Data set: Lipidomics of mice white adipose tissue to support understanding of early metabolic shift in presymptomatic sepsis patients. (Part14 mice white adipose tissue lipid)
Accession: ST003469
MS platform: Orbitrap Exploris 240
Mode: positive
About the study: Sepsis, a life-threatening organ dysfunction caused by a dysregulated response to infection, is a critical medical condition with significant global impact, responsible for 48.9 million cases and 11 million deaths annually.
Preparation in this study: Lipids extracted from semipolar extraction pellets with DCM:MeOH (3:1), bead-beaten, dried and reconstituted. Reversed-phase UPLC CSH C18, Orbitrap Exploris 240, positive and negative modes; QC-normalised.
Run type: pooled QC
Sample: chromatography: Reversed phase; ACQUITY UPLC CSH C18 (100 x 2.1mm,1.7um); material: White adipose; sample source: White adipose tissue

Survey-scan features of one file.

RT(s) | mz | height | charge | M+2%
212 | 896.221 | 1.3e6 | - | -
212 | 379.321 | 1.3e6 | 1 | -
212 | 897.222 | 1.2e6 | 1 | -
212 | 211.206 | 1.1e6 | - | -
213 | 473.318 | 1.3e6 | - | -
213 | 546.407 | 2.4e6 | 1 | -
213 | 388.394 | 1.2e6 | - | -
213 | 474.321 | 7.0e5 | - | -
214 | 368.425 | 2.0e6 | 1 | -
214 | 543.101 | 1.8e6 | 1 | 36
214 | 225.061 | 1.7e6 | - | -
214 | 564.160 | 1.3e6 | 1 | -
214 | 224.063 | 1.2e6 | - | -
214 | 248.059 | 1.1e6 | - | -
214 | 283.030 | 1.0e6 | - | -
214 | 640.230 | 8.2e5 | - | -
214 | 786.507 | 6.6e5 | - | -
214 | 787.509 | 6.5e5 | - | -
215 | 202.078 | 7.3e6 | 1 | -
215 | 503.107 | 7.3e6 | 1 | 24
215 | 297.082 | 6.7e6 | - | -
215 | 559.074 | 5.8e6 | 1 | 38
215 | 281.052 | 4.4e6 | 1 | 13
215 | 300.061 | 4.0e6 | - | -
215 | 225.043 | 3.3e6 | - | -
215 | 301.058 | 3.1e6 | 1 | -
215 | 203.086 | 1.8e6 | - | -
215 | 298.082 | 1.6e6 | - | -
215 | 505.086 | 1.5e6 | 1 | -
215 | 227.022 | 1.4e6 | - | -
215 | 539.102 | 1.1e6 | - | -
215 | 522.077 | 8.7e5 | - | -
215 | 584.452 | 8.2e5 | - | -
215 | 489.056 | 8.0e5 | - | -
215 | 250.038 | 6.2e5 | - | -
215 | 552.160 | 1.7e6 | - | -
215 | 838.178 | 1.7e6 | 1 | -
215 | 449.399 | 9.5e5 | - | -
215 | 658.227 | 7.2e5 | - | -
216 | 688.198 | 2.1e6 | - | -
216 | 852.230 | 1.9e6 | 1 | 60
216 | 689.199 | 1.6e6 | 1 | -
216 | 632.193 | 1.3e6 | - | -
216 | 489.391 | 1.3e6 | - | -
216 | 553.161 | 1.0e6 | - | -
216 | 803.141 | 8.8e5 | 1 | 77
216 | 908.292 | 7.3e5 | 1 | -
217 | 499.107 | 1.1e6 | 1 | 42
217 | 483.133 | 7.1e5 | 1 | -
218 | 723.588 | 6.5e6 | 1 | 14
218 | 362.298 | 3.3e6 | 2 | -
219 | 688.162 | 5.1e6 | 1 | 48
219 | 312.326 | 1.1e6 | 1 | -
219 | 224.128 | 7.5e5 | - | -
219 | 716.193 | 7.2e5 | 1 | 44
219 | 598.112 | 6.8e5 | 1 | -
219 | 484.436 | 1.1e6 | 1 | -
219 | 562.402 | 9.5e5 | 1 | -
219 | 614.179 | 8.4e5 | 1 | 40
221 | 497.258 | 6.3e5 | - | -
221 | 476.329 | 8.1e6 | 1 | 5
221 | 504.360 | 5.0e6 | 1 | -
221 | 762.180 | 3.5e6 | 1 | -
221 | 518.376 | 2.6e6 | - | -
221 | 481.284 | 1.3e6 | - | -
221 | 745.154 | 1.2e6 | - | -
221 | 765.182 | 9.5e5 | - | -
221 | 746.154 | 9.3e5 | - | -
221 | 546.407 | 8.6e5 | - | -
223 | 540.426 | 7.8e6 | 1 | -
224 | 743.240 | 6.1e6 | - | -
224 | 224.063 | 7.6e6 | - | -
224 | 651.146 | 7.2e6 | 1 | -
224 | 268.978 | 6.2e6 | - | -
224 | 727.142 | 5.5e6 | - | -
225 | 519.139 | 8.7e6 | - | -
225 | 729.224 | 7.8e6 | - | -
225 | 227.022 | 5.7e6 | - | -
225 | 225.060 | 5.6e6 | - | -
225 | 520.139 | 5.1e6 | 1 | -
225 | 747.261 | 4.7e6 | - | -
225 | 248.059 | 4.7e6 | - | -
225 | 227.449 | 4.5e6 | - | -
225 | 503.107 | 4.1e6 | - | -
225 | 341.018 | 3.5e6 | - | -
225 | 746.223 | 2.7e6 | - | -
225 | 389.112 | 2.4e6 | - | -
226 | 281.052 | 6.8e6 | - | -
226 | 718.229 | 3.9e6 | - | -
226 | 717.232 | 3.8e6 | - | -
227 | 523.116 | 3.1e6 | - | -
228 | 522.118 | 5.2e6 | - | -
228 | 762.179 | 4.5e6 | - | -
228 | 521.118 | 7.8e6 | - | -
228 | 656.226 | 6.8e6 | 1 | 45
228 | 633.152 | 3.8e6 | - | -
228 | 649.124 | 1.8e6 | - | -
228 | 431.068 | 1.1e6 | - | -
229 | 852.231 | 1.6e6 | - | -
229 | 853.230 | 1.5e6 | - | -
